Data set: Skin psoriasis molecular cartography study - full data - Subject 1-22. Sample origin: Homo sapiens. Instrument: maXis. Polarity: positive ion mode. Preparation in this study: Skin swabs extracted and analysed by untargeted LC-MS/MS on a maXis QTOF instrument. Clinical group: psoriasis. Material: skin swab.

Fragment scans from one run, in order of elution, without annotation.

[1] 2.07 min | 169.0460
strong (>30%): 96.088 110.059 127.033 151.028
medium (5-30%): 146.951

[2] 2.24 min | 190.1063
strong (>30%): 144.102 172.094
medium (5-30%): 98.099 118.090 119.091 145.107
weak (<5%): 180.961

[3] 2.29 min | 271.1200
strong (>30%): 271.117
medium (5-30%): 169.067 186.080 209.958 212.068 217.047 228.111 248.893 254.089
weak (<5%): 209.122 231.010 233.152 253.070 255.169

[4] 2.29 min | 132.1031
strong (>30%): 132.102
medium (5-30%): 122.020

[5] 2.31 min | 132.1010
strong (>30%): 132.102
medium (5-30%): 86.093
weak (<5%): 122.018

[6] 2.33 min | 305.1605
strong (>30%): 137.059 139.073 145.069
medium (5-30%): 258.892

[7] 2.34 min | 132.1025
strong (>30%): 132.101
medium (5-30%): 86.094

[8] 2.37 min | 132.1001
strong (>30%): 132.103
medium (5-30%): 86.099 115.072 122.019

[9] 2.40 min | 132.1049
strong (>30%): 132.101
medium (5-30%): 86.094 91.049 97.988 111.983

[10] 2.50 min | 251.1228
strong (>30%): 115.960 116.954
medium (5-30%): 216.942

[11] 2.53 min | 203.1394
strong (>30%): 203.142
medium (5-30%): 124.108 170.962 184.971 187.097 195.994 197.046

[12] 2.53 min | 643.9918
strong (>30%): 183.101 253.085 273.004 275.084 291.093 373.058 440.193 599.020 642.338
medium (5-30%): 525.162

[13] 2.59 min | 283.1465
strong (>30%): 158.086 162.137 207.138 223.085 260.018 265.135 267.141

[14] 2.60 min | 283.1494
strong (>30%): 283.150
medium (5-30%): 101.103 121.101 180.995 195.122 211.128 267.053

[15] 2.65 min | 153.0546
strong (>30%): 125.060 153.053
medium (5-30%): 93.034
weak (<5%): 111.039

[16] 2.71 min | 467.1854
strong (>30%): 467.189
medium (5-30%): 153.128 165.018 191.102 199.060 271.115 287.112 288.147 296.936 314.171 321.147 337.132 368.988 403.035

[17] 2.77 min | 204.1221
strong (>30%): 158.116 204.120
medium (5-30%): 132.103 159.121 178.083 186.114
weak (<5%): 142.007 181.014 187.122

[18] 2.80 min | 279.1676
strong (>30%): 120.077 279.169
medium (5-30%): 97.993 103.049 139.051 149.019 157.024 161.057 166.091 212.057 236.940 239.094 260.156 275.052

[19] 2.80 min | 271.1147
strong (>30%): 255.128 271.115
medium (5-30%): 97.063 190.963 211.084 213.831 227.117 228.151 238.085
weak (<5%): 251.179

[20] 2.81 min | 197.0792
strong (>30%): 100.048 169.078 170.091 174.972 174.988

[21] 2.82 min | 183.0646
strong (>30%): 123.043 155.072 159.967 183.067
medium (5-30%): 91.048 97.964 128.940 131.972 137.055 140.042 140.961 162.054 165.094 177.984

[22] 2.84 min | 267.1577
strong (>30%): 267.155
medium (5-30%): 117.089 125.095 159.072 171.045 198.063 213.120 221.125 221.152 231.094 249.111 249.150 250.117 251.177

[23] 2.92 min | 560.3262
strong (>30%): 543.306 544.297
medium (5-30%): 98.974 99.044 107.069 133.082 151.075 158.072 183.056 199.086 353.103 371.109 378.158 545.321

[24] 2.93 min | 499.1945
strong (>30%): 499.198
medium (5-30%): 167.065 169.044 216.134 228.988 280.131 297.052 297.130 300.824 315.074 334.953 343.088 401.174 439.256

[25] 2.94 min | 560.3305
strong (>30%): 133.088 181.050 543.314 560.327
medium (5-30%): 175.090 200.060 231.077 301.158 341.136 343.097 344.097 393.229 441.146 544.305

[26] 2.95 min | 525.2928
strong (>30%): 525.287
medium (5-30%): 181.046 219.101
weak (<5%): 83.049 168.040 169.048 176.083 182.050 192.013 220.115 237.114 307.153 313.091 316.160

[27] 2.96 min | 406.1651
strong (>30%): 182.058 210.085 406.167
medium (5-30%): 133.106 147.050 167.929 192.075 225.040 226.046 234.113 236.008 303.044 325.234 381.028

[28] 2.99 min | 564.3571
strong (>30%): 131.064 167.072 171.098 175.088 177.110 189.002 191.072 232.071 295.139 307.155 308.170 355.036 505.210 506.141

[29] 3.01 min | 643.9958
strong (>30%): 181.050 261.908 271.094 317.666 325.106 378.970 381.190 401.357 459.981 502.849 605.102 606.109 638.735
medium (5-30%): 583.211

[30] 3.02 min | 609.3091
strong (>30%): 609.312
medium (5-30%): 86.098 195.067 298.131 331.152 351.181 538.241 551.191 607.206 607.246
weak (<5%): 241.110 355.201 366.157 607.344

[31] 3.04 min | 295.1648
strong (>30%): 95.084 111.042 133.049 193.080 209.120 213.144 226.083 231.095 246.110 279.136 293.135
medium (5-30%): 211.072 241.148 293.204

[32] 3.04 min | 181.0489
strong (>30%): 181.050
medium (5-30%): 99.042 120.081 135.118 138.030 140.948 142.026 157.971 158.970 159.964 174.988 179.037

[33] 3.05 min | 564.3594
strong (>30%): 547.336 564.366
medium (5-30%): 195.069 221.135 249.110 261.139 266.171 267.178 307.151 344.024 505.103 506.130 513.034 548.345

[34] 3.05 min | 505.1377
strong (>30%): 505.133
medium (5-30%): 133.073 136.082 162.032 180.061 208.144 209.157 277.187 298.031 316.971 381.138 395.173 399.165 401.167

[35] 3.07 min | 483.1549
strong (>30%): 181.050
medium (5-30%): 103.040 149.052 177.054 187.074 197.092 199.060 231.079 247.089 267.168 295.095 332.197 343.103 397.232

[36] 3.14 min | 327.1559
strong (>30%): 327.161
medium (5-30%): 133.081 137.061 163.076 164.077 174.072 181.085 189.100 229.082 252.018 283.119 291.158 301.129 325.197

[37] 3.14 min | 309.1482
strong (>30%): 309.145
medium (5-30%): 133.090 139.055 171.047 174.969 178.078 202.078 215.144 229.003 278.866 285.074 291.129 307.187

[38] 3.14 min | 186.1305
strong (>30%): 163.114
medium (5-30%): 139.986 145.927 154.992 163.009 170.093 177.017 181.129 182.035

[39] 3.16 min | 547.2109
strong (>30%): 547.214
medium (5-30%): 120.081 131.975 214.078 251.122 285.135 311.120 324.182 342.169 430.467 448.812 459.159 538.502 544.248

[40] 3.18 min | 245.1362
strong (>30%): 91.053 107.083 121.063 125.062 133.016 158.995 159.078 170.996 209.152 226.150 227.124 228.035 228.123
medium (5-30%): 228.166

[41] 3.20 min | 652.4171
strong (>30%): 127.045 652.419
medium (5-30%): 164.985 228.922 261.029 323.144 328.908 329.059 377.051 402.891 493.862 533.288 622.029 635.385

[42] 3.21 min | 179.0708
strong (>30%): 179.074
medium (5-30%): 155.972 161.058 163.075

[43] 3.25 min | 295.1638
strong (>30%): 80.942 80.955 113.063 125.100 157.048 191.108 193.132 233.013 258.142 277.112 277.145 277.174 288.990

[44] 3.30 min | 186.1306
strong (>30%): 163.114 181.126 186.133
medium (5-30%): 111.083 135.077 153.017 163.087 163.963 164.114 174.974 181.950 181.979 182.128
weak (<5%): 145.105

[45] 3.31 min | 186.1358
strong (>30%): 163.114 181.125
medium (5-30%): 93.037 100.047 114.098 127.055 135.091 143.089 145.104 147.084 158.812 177.012 177.131 182.144

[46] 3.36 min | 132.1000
strong (>30%): 132.099
medium (5-30%): 86.096 90.977 104.008 115.077

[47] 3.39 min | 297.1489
strong (>30%): 107.047 121.048 125.038 195.091 197.050 223.124 229.096 237.094 244.132 257.250 258.258 279.141 280.139
medium (5-30%): 135.081

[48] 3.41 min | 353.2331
strong (>30%): 351.175 351.211 353.233
medium (5-30%): 105.077 109.070 110.071 139.101 173.136 176.986 194.984 203.062 237.985 263.136 291.141

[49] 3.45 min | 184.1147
strong (>30%): 161.099 184.114
medium (5-30%): 81.067 138.087 143.090 159.969 161.186 177.978 179.102 179.977

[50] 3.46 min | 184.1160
strong (>30%): 161.098 163.117 184.114
medium (5-30%): 97.967 116.972 141.957 153.050 159.977 162.005 167.079 179.107 181.122
weak (<5%): 157.908 174.148

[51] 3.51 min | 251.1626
strong (>30%): 251.161
medium (5-30%): 106.077 137.099 171.102 209.115 211.148 232.067 232.150 233.156

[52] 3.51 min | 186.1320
strong (>30%): 99.060 127.093 145.105 163.111 181.127 186.130
medium (5-30%): 128.031 147.017 164.111 182.121

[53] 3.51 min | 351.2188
strong (>30%): 101.060 151.097 163.119 167.071 170.081 181.057 213.113 245.070 266.111 307.143 316.944 318.126 334.203 349.198

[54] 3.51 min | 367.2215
strong (>30%): 183.214 251.126 276.091 291.160 293.140 304.222 310.180 342.013 348.204 349.206 365.153 365.196
medium (5-30%): 238.110 251.235

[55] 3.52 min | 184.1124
strong (>30%): 161.098 184.113
medium (5-30%): 126.972 143.090 144.095 149.981 153.033 155.971 156.144 160.974 177.977 179.111 181.123
weak (<5%): 159.968

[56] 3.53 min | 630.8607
strong (>30%): 89.059 131.074 133.087 195.123 243.122 261.127 305.160 455.995 458.160 507.287 622.346
medium (5-30%): 217.100 252.968 371.222

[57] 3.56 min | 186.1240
strong (>30%): 99.059 163.115
medium (5-30%): 95.086 117.075 145.089 151.113 164.117 181.121 181.955

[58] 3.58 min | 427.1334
strong (>30%): 89.058 165.089 167.070 203.884 215.038 230.057 235.099 272.978 279.168 331.038 335.044 386.155 425.210 425.246

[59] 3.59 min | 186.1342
strong (>30%): 163.113
medium (5-30%): 107.048 116.974 127.093 139.072 141.094 145.100 146.103 164.120 181.126
weak (<5%): 123.079 164.015 169.085 183.061

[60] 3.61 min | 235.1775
strong (>30%): 235.177
medium (5-30%): 86.096 125.031 149.058 162.945 171.109 173.084 209.066 217.103 230.009

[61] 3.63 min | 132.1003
strong (>30%): 86.095 132.102

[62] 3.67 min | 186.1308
strong (>30%): 163.114 181.127 186.131
medium (5-30%): 93.041 99.059 127.077 145.104 156.963 164.115 181.964 183.127
weak (<5%): 77.002 111.079 127.098

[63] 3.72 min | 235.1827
strong (>30%): 235.182
medium (5-30%): 83.994 86.097 161.098 173.122 187.978 188.963 206.975 213.113

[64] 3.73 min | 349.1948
strong (>30%): 349.195
medium (5-30%): 109.067 123.119 137.062 152.069 158.120 188.014 201.108 211.131 217.119 223.115 249.107 331.189 347.201

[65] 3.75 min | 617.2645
strong (>30%): 113.060 135.055 182.057 191.068 221.080 232.925 268.928 293.175 298.102 311.939 329.124 329.939 335.074 541.158

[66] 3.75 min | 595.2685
strong (>30%): 283.166 307.166 349.174
medium (5-30%): 133.046 173.057 173.099 183.077 284.172 295.112 325.170 362.184 379.187 391.189 409.210

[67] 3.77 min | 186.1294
strong (>30%): 163.114 186.130
medium (5-30%): 105.930 116.055 118.085 127.093 145.100 161.094 162.100 163.012 164.115 168.976 181.124 182.118

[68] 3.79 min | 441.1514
strong (>30%): 441.158
medium (5-30%): 97.099 99.045 132.099 163.077 171.097 179.087 226.049 243.018 295.194 297.179 379.171 403.241 425.252

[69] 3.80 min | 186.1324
strong (>30%): 163.115 181.122 186.130
medium (5-30%): 93.035 95.015 141.095 145.103 164.119 165.105
weak (<5%): 167.984 182.127

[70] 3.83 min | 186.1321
strong (>30%): 163.115 181.125 186.130
medium (5-30%): 127.093 145.103 164.118
weak (<5%): 79.021 123.117 128.108 165.132 166.127 166.987 180.079 183.122

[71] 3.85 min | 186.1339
strong (>30%): 163.114
medium (5-30%): 75.027 85.061 89.043 95.014 127.093 128.098 145.105 151.112 164.119 165.119 170.053 181.122 182.127

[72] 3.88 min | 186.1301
strong (>30%): 163.114 186.130
medium (5-30%): 119.952 126.061 127.095 164.115 166.116 181.125
weak (<5%): 144.104 182.122

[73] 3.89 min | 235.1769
strong (>30%): 86.096 125.032 207.061 210.944
medium (5-30%): 179.102

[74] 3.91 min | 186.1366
strong (>30%): 163.116 181.126
medium (5-30%): 75.023 93.036 95.017 99.061 107.051 143.996 145.108 161.102 164.130 171.062 182.122 183.131

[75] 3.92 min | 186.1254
strong (>30%): 163.113 186.129
medium (5-30%): 100.070 121.071 127.092 145.103 154.919 164.113 181.122
weak (<5%): 75.028 107.053 140.071 149.133 161.096

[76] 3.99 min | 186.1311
strong (>30%): 163.114 186.131
medium (5-30%): 145.101 164.118 181.127
weak (<5%): 83.090 95.021 97.049 115.075 127.095 140.076 146.950 153.002 181.953

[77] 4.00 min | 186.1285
strong (>30%): 163.115 186.130
medium (5-30%): 127.095 145.104 164.116 181.126
weak (<5%): 93.035 98.052 111.121 139.079 169.088 181.981 182.125

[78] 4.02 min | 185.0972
strong (>30%): 163.114
medium (5-30%): 86.097 127.094 145.104 181.125 185.098
weak (<5%): 75.022 97.049 149.134 164.119 167.096 180.019 182.125

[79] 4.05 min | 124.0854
strong (>30%): 124.039 124.087

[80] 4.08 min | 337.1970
strong (>30%): 337.196
medium (5-30%): 121.060 275.149 296.956 300.844 301.190 309.894 319.190 331.216 333.757 335.213
weak (<5%): 291.166

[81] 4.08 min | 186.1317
strong (>30%): 163.114 181.126 186.130
medium (5-30%): 77.006 127.094 140.105 145.102 164.121 167.110
weak (<5%): 99.063 101.040 129.937 139.988 182.129

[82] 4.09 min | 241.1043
strong (>30%): 241.107
medium (5-30%): 82.945 99.040 160.073 172.995 179.107 194.934 195.097 204.970 207.009 212.108 214.051 225.209

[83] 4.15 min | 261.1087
strong (>30%): 261.112
medium (5-30%): 97.062 229.080 245.119 253.049 259.108

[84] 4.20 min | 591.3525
strong (>30%): 278.187
medium (5-30%): 161.054 163.070 179.069 207.138 221.100 270.089 279.186 307.123 320.192 323.053 461.226 490.234 507.010

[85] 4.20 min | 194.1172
strong (>30%): 194.120
medium (5-30%): 135.117 153.038
weak (<5%): 172.032

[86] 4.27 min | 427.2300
strong (>30%): 427.229
medium (5-30%): 109.064 125.058 151.073 160.078 183.058 194.987 211.130 253.072 273.018 311.176 336.205 364.905 387.226

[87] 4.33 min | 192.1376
strong (>30%): 192.136
medium (5-30%): 119.054 161.068

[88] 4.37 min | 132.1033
strong (>30%): 132.105
medium (5-30%): 86.098 87.098 90.905
weak (<5%): 91.023

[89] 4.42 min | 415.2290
strong (>30%): 316.880 415.228
medium (5-30%): 125.091 167.101 181.049 189.108 197.150 227.122 228.130 241.193 279.012 313.120 378.236 398.905

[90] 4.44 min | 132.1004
strong (>30%): 132.103
medium (5-30%): 86.097
weak (<5%): 88.011

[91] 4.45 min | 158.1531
strong (>30%): 99.039 124.999 130.065 140.002 141.061
